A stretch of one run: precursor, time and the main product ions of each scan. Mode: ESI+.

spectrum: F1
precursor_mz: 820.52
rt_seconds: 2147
mz: [803.243, 802.381, 801.499, 762.542, 761.376, 760.335, 699.277, 680.575, 679.400, 637.570, 549.498, 547.509, 521.249, 500.317]
intensity: [219, 1000, 522, 109, 540, 95, 85, 79, 84, 80, 214, 108, 113, 100]

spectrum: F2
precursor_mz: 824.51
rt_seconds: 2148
mz: [806.528, 805.607, 804.684, 765.329, 764.531, 763.812, 641.499, 577.478, 552.604, 551.429, 550.425, 549.361, 537.462, 523.551]
intensity: [249, 509, 135, 247, 193, 159, 97, 161, 108, 1000, 121, 286, 120, 269]

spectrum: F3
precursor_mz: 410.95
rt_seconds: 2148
mz: [393.186, 381.306, 375.134, 369.933, 368.905, 361.310, 360.233, 359.209, 341.234, 280.868, 261.326, 217.030, 185.007, 183.995]
intensity: [29, 46, 22, 66, 162, 91, 45, 179, 24, 68, 22, 62, 53, 1000]

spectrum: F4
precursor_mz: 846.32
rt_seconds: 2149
mz: [829.385, 828.386, 827.505, 826.269, 811.928, 787.407, 786.419, 785.471, 784.532, 575.454, 573.478, 549.464, 547.440, 542.354]
intensity: [441, 761, 1000, 735, 370, 587, 490, 988, 402, 755, 370, 477, 397, 394]

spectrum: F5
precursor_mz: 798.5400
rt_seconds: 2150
mz: [780.462, 779.395, 762.786, 761.829, 760.777, 740.551, 739.392, 738.456, 737.408, 542.321, 524.403, 523.362, 496.458, 478.271]
intensity: [787, 693, 818, 450, 1000, 201, 375, 563, 197, 307, 326, 363, 224, 339]

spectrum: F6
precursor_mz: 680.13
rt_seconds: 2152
mz: [670.990, 663.418, 662.506, 661.369, 642.651, 635.171, 624.240, 623.320, 622.397, 621.358, 620.298, 619.195, 605.551, 426.774]
intensity: [25, 1000, 167, 168, 32, 23, 25, 76, 31, 40, 32, 81, 33, 33]

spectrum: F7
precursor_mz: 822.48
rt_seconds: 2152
mz: [805.561, 804.600, 803.332, 764.362, 763.365, 762.365, 761.449, 577.430, 563.608, 551.573, 550.650, 549.361, 523.464, 521.460]
intensity: [182, 1000, 831, 152, 294, 458, 160, 125, 175, 201, 142, 870, 279, 225]

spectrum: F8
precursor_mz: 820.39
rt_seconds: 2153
mz: [803.524, 802.436, 801.481, 800.510, 761.436, 760.389, 759.239, 699.406, 636.623, 575.523, 560.489, 549.469, 547.506, 521.499]
intensity: [161, 1000, 563, 384, 396, 231, 188, 108, 126, 132, 116, 362, 120, 127]

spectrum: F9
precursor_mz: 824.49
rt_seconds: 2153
mz: [806.340, 805.685, 804.945, 765.481, 764.528, 763.851, 565.405, 552.537, 551.441, 550.665, 549.450, 537.516, 524.525, 523.510]
intensity: [442, 365, 298, 138, 163, 231, 152, 161, 1000, 347, 366, 212, 121, 361]

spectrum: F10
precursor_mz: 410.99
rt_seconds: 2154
mz: [393.115, 381.435, 379.401, 370.425, 369.706, 368.848, 361.261, 360.255, 359.178, 280.847, 217.024, 185.067, 183.967, 125.020]
intensity: [33, 31, 30, 30, 60, 136, 93, 43, 232, 63, 59, 54, 1000, 26]

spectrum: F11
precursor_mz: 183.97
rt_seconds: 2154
mz: [166.017, 155.117, 126.081, 124.963, 86.892, 86.035, 60.063]
intensity: [43, 13, 31, 230, 31, 1000, 128]

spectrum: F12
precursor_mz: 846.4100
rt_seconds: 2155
mz: [829.393, 828.419, 827.388, 826.437, 787.350, 786.357, 785.418, 663.617, 662.500, 575.499, 573.556, 549.493, 547.487, 542.310]
intensity: [346, 716, 814, 583, 868, 625, 1000, 379, 312, 595, 746, 401, 302, 760]

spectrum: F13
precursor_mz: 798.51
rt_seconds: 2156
mz: [780.387, 779.408, 762.820, 761.762, 760.715, 739.602, 738.444, 737.315, 658.650, 551.501, 542.330, 524.465, 523.413, 496.353]
intensity: [683, 492, 623, 360, 1000, 361, 483, 176, 255, 172, 181, 227, 229, 192]

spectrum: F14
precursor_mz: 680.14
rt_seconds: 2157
mz: [663.389, 662.532, 661.352, 642.739, 624.346, 623.168, 621.245, 620.279, 619.074, 607.352, 605.242, 598.443, 567.253, 184.118]
intensity: [1000, 251, 259, 42, 33, 169, 33, 30, 70, 27, 31, 27, 68, 41]

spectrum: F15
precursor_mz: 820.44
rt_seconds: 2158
mz: [811.443, 803.309, 802.429, 801.526, 800.522, 761.443, 760.430, 759.507, 679.458, 637.533, 575.448, 549.481, 547.523, 521.358]
intensity: [120, 228, 1000, 726, 461, 388, 222, 188, 186, 120, 122, 325, 243, 122]

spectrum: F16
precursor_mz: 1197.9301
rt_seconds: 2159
mz: [1180.107, 1177.651, 1165.968, 1139.143, 1094.573, 842.863, 841.878, 787.071, 785.733, 733.467, 730.999, 729.832, 621.392, 564.344]
intensity: [452, 326, 1000, 327, 280, 329, 360, 284, 433, 314, 471, 614, 283, 325]

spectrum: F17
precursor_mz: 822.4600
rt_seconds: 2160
mz: [805.569, 804.365, 803.456, 802.559, 763.410, 762.348, 761.237, 577.503, 551.567, 550.566, 549.581, 548.968, 523.524, 521.406]
intensity: [193, 791, 1000, 521, 229, 460, 378, 356, 368, 180, 911, 177, 318, 235]

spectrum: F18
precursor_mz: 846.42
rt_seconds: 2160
mz: [829.447, 828.487, 827.449, 826.207, 787.487, 786.520, 785.452, 705.905, 661.708, 575.546, 573.443, 549.459, 547.387, 542.381]
intensity: [325, 715, 1000, 492, 398, 784, 646, 269, 376, 375, 322, 459, 519, 409]

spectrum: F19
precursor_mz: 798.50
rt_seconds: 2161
mz: [780.554, 779.307, 762.773, 761.980, 760.835, 740.593, 739.518, 738.551, 657.752, 551.493, 542.392, 537.371, 523.387, 496.448]
intensity: [553, 320, 633, 419, 1000, 99, 230, 504, 204, 101, 176, 99, 145, 143]

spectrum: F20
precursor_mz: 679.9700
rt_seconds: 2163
mz: [663.327, 662.361, 661.393, 660.474, 651.416, 649.312, 643.088, 624.262, 623.232, 620.216, 619.267, 605.438, 540.851, 184.028]
intensity: [1000, 579, 623, 276, 98, 123, 118, 167, 386, 105, 221, 114, 100, 99]

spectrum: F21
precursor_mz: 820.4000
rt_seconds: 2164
mz: [803.327, 802.467, 801.452, 800.600, 788.733, 761.376, 760.417, 759.210, 637.444, 636.540, 549.500, 547.488, 523.342, 521.385]
intensity: [125, 1000, 922, 388, 114, 384, 324, 184, 145, 125, 266, 191, 141, 192]

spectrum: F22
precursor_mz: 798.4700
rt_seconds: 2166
mz: [780.482, 779.421, 762.745, 761.826, 760.797, 739.509, 738.451, 658.631, 657.513, 551.671, 542.429, 524.411, 523.343, 496.345]
intensity: [377, 520, 642, 255, 1000, 235, 597, 208, 300, 203, 195, 273, 275, 197]

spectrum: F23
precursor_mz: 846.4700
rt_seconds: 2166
mz: [829.642, 828.626, 827.632, 787.435, 786.541, 785.455, 748.431, 705.935, 661.346, 575.377, 573.438, 549.545, 547.512, 542.297]
intensity: [402, 649, 1000, 329, 404, 898, 229, 267, 271, 347, 349, 423, 414, 425]

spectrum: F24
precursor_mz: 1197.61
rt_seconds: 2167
mz: [1173.239, 897.875, 897.213, 841.818, 840.771, 786.817, 785.811, 732.360, 731.138, 730.082, 729.307, 676.380, 675.365, 620.258]
intensity: [243, 281, 227, 429, 274, 222, 1000, 388, 429, 503, 456, 325, 271, 179]

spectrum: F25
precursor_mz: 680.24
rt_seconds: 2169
mz: [670.309, 669.283, 663.340, 662.721, 661.340, 660.624, 642.989, 624.407, 623.270, 621.199, 620.058, 607.399, 605.383, 567.096]
intensity: [16, 15, 1000, 260, 141, 17, 13, 35, 80, 12, 36, 16, 14, 18]

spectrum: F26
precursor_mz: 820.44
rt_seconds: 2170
mz: [803.409, 802.497, 801.625, 800.604, 761.366, 760.443, 759.268, 716.543, 636.561, 575.415, 549.578, 547.586, 523.599, 521.459]
intensity: [195, 835, 1000, 219, 471, 139, 131, 143, 114, 194, 297, 303, 114, 207]

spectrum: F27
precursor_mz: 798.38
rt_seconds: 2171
mz: [780.423, 779.488, 778.607, 762.747, 761.707, 760.805, 739.365, 738.442, 737.535, 658.541, 657.379, 551.524, 537.424, 523.564]
intensity: [650, 552, 246, 393, 210, 1000, 265, 425, 307, 229, 196, 204, 189, 425]

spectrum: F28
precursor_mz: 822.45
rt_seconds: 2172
mz: [805.575, 804.442, 803.415, 802.445, 762.460, 761.436, 682.441, 577.367, 560.292, 551.508, 550.496, 549.430, 523.395, 521.448]
intensity: [162, 452, 911, 451, 327, 399, 169, 214, 157, 329, 179, 1000, 291, 189]

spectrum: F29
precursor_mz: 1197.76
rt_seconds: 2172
mz: [1180.052, 841.854, 840.610, 786.927, 785.798, 784.663, 732.392, 731.183, 729.944, 728.910, 676.493, 620.270, 564.278, 563.129]
intensity: [358, 665, 394, 281, 1000, 644, 407, 377, 920, 392, 454, 219, 312, 355]

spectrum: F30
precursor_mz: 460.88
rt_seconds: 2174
mz: [452.346, 451.729, 438.902, 430.700, 429.857, 413.724, 388.249, 372.233, 367.707, 187.087, 186.149, 184.861, 153.094, 142.111]
intensity: [107, 220, 1000, 51, 194, 58, 202, 33, 92, 623, 51, 55, 97, 31]

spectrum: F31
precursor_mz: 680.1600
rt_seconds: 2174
mz: [669.838, 663.450, 662.801, 661.307, 624.367, 623.391, 622.291, 619.717, 618.985, 607.228, 606.274, 599.009, 567.185, 361.330]
intensity: [23, 1000, 474, 194, 40, 101, 34, 22, 21, 34, 31, 24, 46, 34]

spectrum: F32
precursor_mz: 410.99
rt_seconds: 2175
mz: [393.131, 379.208, 369.747, 368.948, 361.212, 360.293, 359.265, 352.946, 343.274, 280.849, 217.006, 184.996, 184.021, 124.879]
intensity: [35, 26, 37, 148, 95, 59, 231, 24, 21, 65, 70, 55, 1000, 22]

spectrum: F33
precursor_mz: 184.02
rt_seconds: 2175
mz: [169.925, 165.947, 143.008, 124.981, 103.882, 87.109, 85.980]
intensity: [28, 41, 11, 271, 16, 55, 1000]

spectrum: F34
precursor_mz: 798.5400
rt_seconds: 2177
mz: [780.390, 779.431, 762.794, 761.782, 760.771, 739.508, 738.425, 737.188, 658.280, 657.303, 542.346, 524.544, 523.478, 496.318]
intensity: [676, 544, 744, 476, 1000, 263, 682, 219, 461, 221, 444, 320, 235, 337]

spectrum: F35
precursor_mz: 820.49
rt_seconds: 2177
mz: [803.216, 802.484, 801.625, 800.611, 761.447, 760.463, 637.587, 636.474, 575.519, 560.338, 549.465, 547.456, 523.476, 521.251]
intensity: [306, 1000, 856, 236, 304, 236, 115, 122, 115, 129, 353, 222, 187, 116]

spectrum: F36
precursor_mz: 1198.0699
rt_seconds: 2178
mz: [1181.453, 1180.455, 1179.488, 1178.404, 1164.879, 921.313, 842.751, 788.269, 786.892, 785.922, 732.410, 731.379, 730.151, 676.382]
intensity: [436, 654, 712, 473, 476, 436, 561, 415, 627, 1000, 695, 393, 750, 520]

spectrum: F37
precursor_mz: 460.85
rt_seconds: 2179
mz: [452.787, 451.852, 446.940, 439.713, 438.842, 429.982, 404.217, 388.309, 367.847, 188.112, 187.107, 186.207, 184.992, 152.961]
intensity: [72, 409, 60, 108, 1000, 251, 180, 80, 201, 62, 541, 56, 80, 51]

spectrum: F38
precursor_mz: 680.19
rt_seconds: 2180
mz: [670.290, 663.439, 662.522, 661.410, 660.758, 647.402, 644.945, 624.348, 623.276, 620.390, 619.324, 608.591, 605.271, 567.268]
intensity: [35, 1000, 147, 181, 41, 23, 31, 30, 121, 26, 35, 24, 26, 35]

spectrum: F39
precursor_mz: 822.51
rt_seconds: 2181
mz: [805.690, 804.473, 803.549, 802.647, 789.972, 764.372, 763.450, 762.485, 577.432, 551.450, 550.391, 549.423, 523.465, 521.538]
intensity: [607, 879, 855, 293, 192, 244, 284, 345, 417, 581, 249, 1000, 463, 250]

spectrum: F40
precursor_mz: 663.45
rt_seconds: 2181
mz: [644.381, 608.282, 607.247, 552.275, 551.221, 495.247, 359.271]
intensity: [10, 134, 1000, 57, 392, 38, 16]

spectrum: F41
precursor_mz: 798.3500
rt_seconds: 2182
mz: [780.373, 779.439, 778.498, 762.775, 761.824, 760.769, 739.547, 738.431, 737.385, 657.308, 551.461, 542.425, 523.409, 496.414]
intensity: [383, 479, 453, 334, 222, 1000, 365, 390, 366, 233, 374, 226, 441, 230]

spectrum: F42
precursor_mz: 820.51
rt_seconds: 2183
mz: [803.359, 802.406, 801.467, 762.359, 761.437, 760.479, 680.868, 637.576, 636.621, 575.377, 560.276, 549.546, 521.438, 500.242]
intensity: [515, 1000, 661, 171, 316, 271, 176, 161, 186, 154, 143, 506, 189, 197]

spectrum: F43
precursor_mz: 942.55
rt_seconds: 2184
mz: [926.400, 925.415, 924.695, 923.570, 881.793, 662.285, 661.536, 660.624, 629.706, 617.269, 353.093, 335.003, 309.008, 291.202]
intensity: [436, 1000, 223, 85, 59, 95, 64, 50, 51, 67, 53, 52, 43, 96]

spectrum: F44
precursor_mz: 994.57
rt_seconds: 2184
mz: [978.441, 977.396, 976.637, 974.686, 933.442, 767.375, 715.251, 529.259, 485.171, 397.132, 353.124, 343.098, 309.146, 299.067]
intensity: [125, 1000, 108, 36, 49, 79, 42, 35, 55, 38, 48, 79, 45, 48]

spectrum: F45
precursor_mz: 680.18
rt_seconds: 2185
mz: [666.539, 663.330, 662.492, 661.270, 649.291, 644.844, 624.210, 623.166, 621.535, 620.348, 607.203, 567.251, 485.133, 359.344]
intensity: [19, 1000, 170, 214, 21, 28, 29, 138, 30, 38, 29, 30, 23, 19]

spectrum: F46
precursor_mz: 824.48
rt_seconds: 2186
mz: [807.295, 806.368, 805.490, 765.447, 764.333, 641.173, 577.509, 565.552, 552.454, 551.427, 550.556, 549.462, 524.447, 523.401]
intensity: [118, 233, 478, 153, 169, 88, 198, 75, 86, 1000, 161, 330, 90, 235]

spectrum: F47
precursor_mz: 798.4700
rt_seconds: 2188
mz: [780.437, 779.462, 762.946, 761.964, 760.826, 755.177, 739.477, 738.529, 658.532, 657.510, 551.428, 542.301, 524.481, 523.487]
intensity: [526, 512, 576, 372, 1000, 208, 326, 452, 250, 291, 270, 308, 220, 595]

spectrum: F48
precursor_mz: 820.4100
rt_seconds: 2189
mz: [803.565, 802.556, 801.647, 800.775, 761.368, 760.445, 735.606, 679.684, 575.318, 563.527, 549.457, 547.544, 521.296, 500.411]
intensity: [229, 943, 1000, 739, 485, 427, 231, 234, 168, 222, 584, 370, 167, 233]

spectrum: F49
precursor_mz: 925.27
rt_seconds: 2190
mz: [905.319, 903.040, 881.396, 735.153, 659.460, 647.287, 646.158, 645.241, 617.470, 601.470, 475.930, 353.019, 299.284, 291.251]
intensity: [786, 1000, 495, 249, 232, 262, 362, 562, 294, 293, 235, 487, 687, 551]

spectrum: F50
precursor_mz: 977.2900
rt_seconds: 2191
mz: [958.453, 933.442, 889.292, 845.661, 839.424, 837.242, 814.796, 789.455, 695.121, 650.865, 529.078, 484.913, 397.264, 343.281]
intensity: [369, 484, 791, 405, 471, 709, 505, 355, 419, 366, 964, 360, 771, 1000]

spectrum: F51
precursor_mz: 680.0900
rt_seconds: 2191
mz: [663.372, 662.664, 661.341, 660.485, 649.295, 642.893, 636.826, 624.207, 623.366, 622.680, 621.345, 620.325, 605.134, 567.201]
intensity: [1000, 578, 526, 116, 55, 88, 45, 67, 113, 87, 55, 86, 46, 81]

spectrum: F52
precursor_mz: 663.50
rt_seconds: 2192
mz: [608.329, 607.265, 552.269, 551.221, 495.222]
intensity: [138, 1000, 61, 406, 30]

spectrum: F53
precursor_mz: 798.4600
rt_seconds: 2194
mz: [780.346, 779.273, 762.755, 760.753, 739.426, 738.377, 551.527, 542.317, 537.530, 525.361, 524.364, 523.459, 496.416, 495.740]
intensity: [621, 385, 390, 1000, 246, 411, 406, 192, 171, 199, 261, 463, 344, 233]

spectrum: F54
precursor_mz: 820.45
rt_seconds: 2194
mz: [803.569, 802.568, 801.482, 800.398, 783.614, 761.444, 760.420, 735.601, 680.665, 549.461, 547.424, 523.485, 521.459, 510.204]
intensity: [221, 841, 1000, 355, 140, 300, 214, 148, 138, 337, 294, 123, 229, 120]

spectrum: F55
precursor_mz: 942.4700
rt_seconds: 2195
mz: [926.334, 925.287, 881.305, 837.290, 662.275, 661.301, 529.128, 485.200, 441.213, 397.044, 353.210, 335.243, 309.198, 291.171]
intensity: [256, 1000, 52, 29, 30, 57, 32, 43, 41, 32, 45, 37, 37, 101]

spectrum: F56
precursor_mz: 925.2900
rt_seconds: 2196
mz: [914.133, 912.061, 907.448, 881.273, 836.968, 663.496, 647.286, 601.351, 573.093, 529.721, 485.250, 387.188, 353.276, 291.252]
intensity: [489, 433, 263, 278, 422, 307, 335, 250, 258, 359, 265, 354, 446, 1000]

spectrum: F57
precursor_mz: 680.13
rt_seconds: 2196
mz: [663.392, 662.447, 661.366, 652.101, 649.868, 648.829, 648.189, 643.476, 624.259, 623.262, 622.592, 620.314, 619.176, 485.120]
intensity: [1000, 160, 168, 23, 20, 18, 21, 18, 17, 87, 32, 19, 34, 18]

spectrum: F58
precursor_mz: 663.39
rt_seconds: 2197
mz: [646.036, 644.687, 640.299, 607.443, 606.830, 590.376, 578.633, 551.322, 550.608, 507.364, 495.185]
intensity: [12, 21, 12, 1000, 271, 13, 13, 425, 36, 11, 33]

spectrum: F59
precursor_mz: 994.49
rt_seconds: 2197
mz: [977.424, 976.802, 933.487, 856.516, 767.395, 715.271, 713.356, 529.267, 485.182, 441.110, 397.080, 343.149, 309.103, 299.230]
intensity: [1000, 146, 61, 31, 93, 36, 32, 45, 56, 52, 35, 106, 31, 50]

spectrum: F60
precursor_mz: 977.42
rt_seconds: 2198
mz: [954.434, 899.740, 783.422, 767.403, 617.316, 572.964, 529.158, 519.233, 485.216, 459.167, 441.137, 397.191, 342.983, 309.249]
intensity: [556, 420, 267, 1000, 511, 736, 315, 247, 593, 256, 284, 383, 469, 261]

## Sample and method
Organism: Picocystis sp.
Instrument: LTQ XL
Preparation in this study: Total lipid extracts of phytoplankton cultures analysed by LC-MS on an LTQ XL in positive ion mode.
Extract: total lipid extract
Strain: SENEW1
Method: LTQ XL, positive mode
Dataset: Eukaryotic marine phytoplankton cultures total lipid extracts positive mode
Tags: intact polar lipids, eukaryotic marine phytoplankton, phytoplankton cultures, lipids
